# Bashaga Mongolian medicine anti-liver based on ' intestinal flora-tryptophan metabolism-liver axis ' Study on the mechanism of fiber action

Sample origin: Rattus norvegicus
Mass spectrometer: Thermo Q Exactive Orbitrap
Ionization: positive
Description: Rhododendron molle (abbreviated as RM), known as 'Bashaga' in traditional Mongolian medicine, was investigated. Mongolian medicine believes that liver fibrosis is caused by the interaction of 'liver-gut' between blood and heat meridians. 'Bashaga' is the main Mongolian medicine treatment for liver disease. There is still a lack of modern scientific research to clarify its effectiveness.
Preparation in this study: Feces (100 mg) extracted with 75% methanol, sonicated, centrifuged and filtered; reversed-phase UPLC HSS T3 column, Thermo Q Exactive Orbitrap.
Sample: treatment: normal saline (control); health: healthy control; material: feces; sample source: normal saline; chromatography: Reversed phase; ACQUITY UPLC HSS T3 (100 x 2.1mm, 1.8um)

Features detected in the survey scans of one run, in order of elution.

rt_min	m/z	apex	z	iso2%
11.85	469.3290	1.6e6	-	-
11.85	454.3415	1.3e6	-	-
11.85	413.3418	1.3e6	-	-
11.85	414.3478	7.7e5	-	-
11.85	443.2958	3.4e5	-	-
11.85	611.1854	3.1e5	-	-
11.85	854.8705	3.1e5	-	-
11.85	833.4793	2.5e5	-	-
11.85	853.8830	2.3e5	-	-
11.85	774.4110	1.9e5	-	-
11.85	601.3630	1.9e5	-	-
11.85	659.3542	1.8e5	-	-
11.85	854.3834	1.1e5	-	-
11.89	600.4152	4.0e5	-	-
11.89	612.1824	2.5e5	-	-
11.89	410.3118	2.1e5	-	-
11.89	663.3571	1.7e5	-	-
11.92	256.2637	1.5e6	-	-
11.92	130.1544	9.9e5	-	-
11.92	399.3261	6.0e5	-	-
11.92	399.3991	5.1e5	1	-
11.92	556.3121	3.0e5	-	-
11.92	121.0653	2.0e5	-	-
11.92	603.4608	1.7e5	-	-
11.96	393.3518	1.2e6	-	-
11.96	411.3261	9.1e5	-	-
11.96	419.3522	9.1e5	-	-
11.96	177.1639	6.7e5	-	-
11.96	610.1845	5.6e5	-	-
11.96	556.4074	5.2e5	-	-
11.96	217.1955	4.7e5	-	-
11.96	189.1640	4.2e5	-	-
11.96	203.1798	3.6e5	-	-
11.96	465.8204	3.4e5	-	-
11.96	383.3311	3.4e5	-	-
11.96	325.2891	3.4e5	-	-
11.96	135.1170	3.3e5	-	-
11.96	573.3173	2.7e5	-	-
11.96	109.1017	2.4e5	-	-
11.96	821.6021	2.2e5	-	-
11.96	445.2777	1.9e5	-	-
11.99	401.3417	1.2e6	1	-
11.99	431.3524	6.7e5	-	-
11.99	423.3235	6.0e5	-	-
11.99	537.3959	5.4e5	-	-
11.99	231.2111	2.5e5	-	-
11.99	782.8184	2.2e5	-	-
11.99	393.2857	1.9e5	-	-
12.03	201.2354	8.3e5	-	-
12.03	423.3621	7.7e5	-	-
12.03	647.4858	4.5e5	1	-
12.03	442.3771	3.6e5	-	-
12.03	513.4193	2.6e5	-	-
12.03	671.4866	2.3e5	-	-
12.03	426.2337	2.3e5	-	-
12.03	302.2330	1.1e5	-	-
12.06	611.4648	3.3e5	-	-
12.06	840.6109	3.2e5	-	-
12.06	840.8612	2.1e5	-	-
12.06	120.5276	2.0e5	-	-
12.06	205.1953	1.9e5	-	-
12.10	371.3676	1.5e6	1	-
12.10	443.8076	3.4e5	-	-
12.10	145.9857	3.4e5	-	-
12.10	133.0332	3.2e5	-	-
12.10	149.1327	3.2e5	-	-
12.10	187.1268	3.1e5	-	-
12.10	184.0179	3.0e5	-	-
12.10	163.1484	2.8e5	-	-
12.10	123.9411	2.2e5	-	-
12.13	113.0172	1.7e6	-	-
12.13	645.4124	8.7e5	1	-
12.13	605.4227	5.5e5	1	-
12.13	640.4577	3.9e5	-	-
12.13	293.2476	3.6e5	-	-
12.13	216.2323	2.9e5	-	-
12.13	668.4887	2.9e5	-	-
12.13	389.2486	2.9e5	-	-
12.13	261.1311	1.2e5	-	-
12.17	132.0354	8.4e5	-	-
12.17	182.0225	4.7e5	-	-
12.17	462.4634	3.9e5	-	-
12.17	856.3595	3.8e5	-	-
12.17	143.9590	2.7e5	-	-
12.17	805.4846	2.4e5	-	-
12.17	617.8326	2.3e5	-	-
12.17	272.1185	1.8e5	-	-
12.17	446.7662	1.8e5	-	-
12.17	122.0716	1.7e5	-	-
12.17	392.3849	1.6e5	-	-
12.17	175.9546	1.2e5	-	-
12.21	203.9713	1.5e6	-	-
12.21	409.3468	1.2e6	-	-
12.21	447.2871	8.5e5	-	-
12.21	425.3049	6.6e5	-	-
12.21	532.8554	5.1e5	-	-
12.21	428.3609	4.2e5	-	-
12.21	432.2667	3.2e5	-	-
12.21	797.3289	3.1e5	-	-
12.21	635.3615	2.1e5	-	-
12.21	302.1860	2.0e5	-	-
12.21	539.3917	2.0e5	-	-
12.21	563.3400	1.1e5	-	-
12.24	447.8773	6.8e5	-	-
12.24	354.1912	4.6e5	-	-
12.24	165.9911	3.9e5	-	-
12.24	185.0078	3.5e5	-	-
12.24	145.9807	3.5e5	-	-
12.24	599.4099	2.4e5	-	-
12.24	748.4448	2.0e5	-	-
12.24	644.4589	2.0e5	-	-
12.28	425.3781	1.9e6	1	-
12.28	628.1948	1.2e6	-	-
12.28	112.5202	1.1e6	-	-
12.28	142.9838	5.5e5	-	-
12.28	208.0210	3.5e5	-	-
12.28	446.2645	2.9e5	-	-
12.28	200.2586	2.8e5	-	-
12.28	330.3003	2.6e5	-	-
12.28	200.2644	2.3e5	-	-
12.28	646.5765	2.0e5	-	-
12.28	658.4725	2.0e5	-	-
12.28	167.9865	2.0e5	-	-
12.28	841.1125	1.8e5	-	-
12.28	476.2553	1.8e5	-	-
12.31	108.5181	3.5e5	-	-
12.31	130.1493	2.2e5	-	-
12.31	385.2927	2.0e5	-	-
12.31	557.4451	2.0e5	-	-
12.31	215.1254	1.2e5	-	-
12.35	385.3467	9.4e5	-	-
12.35	352.2847	9.3e5	-	-
12.35	439.3185	7.2e5	-	-
12.35	366.2645	6.2e5	-	-
12.35	133.5303	5.5e5	-	-
12.35	417.3366	5.1e5	-	-
12.35	301.1259	3.9e5	-	-
12.35	200.2556	3.8e5	-	-
12.35	109.5220	2.2e5	-	-
12.35	246.2428	1.7e5	-	-
12.39	244.9979	3.9e5	-	-
12.39	583.4147	3.2e5	-	-
12.39	130.1509	2.2e5	-	-
12.39	205.9692	1.8e5	-	-
12.39	313.1412	1.1e5	-	-
12.42	211.0105	2.1e5	-	-
12.42	751.3725	2.1e5	-	-
12.46	553.3901	2.1e6	1	-
12.46	326.3419	1.9e6	-	-
12.46	401.3417	1.4e6	-	-
12.46	531.4086	1.1e6	1	-
12.46	589.4829	8.6e5	1	-
12.46	617.4757	6.4e5	-	-
12.46	312.3264	6.2e5	-	-
12.46	485.3595	5.8e5	-	-
12.46	597.4492	5.0e5	-	-
12.46	397.3834	4.9e5	-	-
12.46	855.6213	4.0e5	-	-
12.46	233.9712	3.3e5	-	-
12.46	327.9330	2.0e5	-	-
12.46	457.3499	1.9e5	-	-
12.46	399.3261	1.3e5	-	-
12.46	341.2665	1.2e5	-	-
12.49	362.8997	1.3e6	-	-
12.49	243.0026	9.5e5	-	-
12.49	629.4756	9.1e5	1	-
12.49	697.4860	6.8e5	-	-
12.49	377.3204	4.8e5	-	-
12.49	559.5178	3.1e5	-	-
12.49	100.9572	2.6e5	-	-
12.49	144.1385	2.5e5	-	-
12.49	473.3087	2.2e5	-	-
12.49	692.5314	2.2e5	-	-
12.49	172.1527	2.2e5	-	-
12.49	100.0142	2.2e5	-	-
12.49	123.1171	2.1e5	-	-
12.49	927.7260	2.0e5	-	-
12.49	202.2384	1.5e5	-	-
12.49	507.2319	1.1e5	-	-
12.53	584.4225	7.1e5	-	-
12.53	423.3254	6.4e5	-	-
12.53	142.9869	4.8e5	-	-
12.53	711.5166	2.6e5	-	-
12.53	184.0137	2.0e5	-	-
12.53	842.0999	1.2e5	-	-
12.56	111.5194	7.6e5	-	-
12.56	615.7899	3.0e5	-	-
12.56	598.4526	2.9e5	-	-
12.56	854.8702	2.6e5	-	-
12.56	279.1591	1.2e5	-	-
12.60	284.9111	1.6e6	-	-
12.60	310.3107	1.6e6	-	-
12.60	530.8126	3.1e5	-	-
12.60	653.3406	1.2e5	-	-
12.60	537.5361	1.2e5	-	-
12.60	382.1855	1.1e5	-	-
12.64	192.9446	1.5e6	-	-
12.64	277.9222	1.5e6	-	-
12.64	130.1541	1.5e6	-	-
12.64	286.9065	7.0e5	-	-
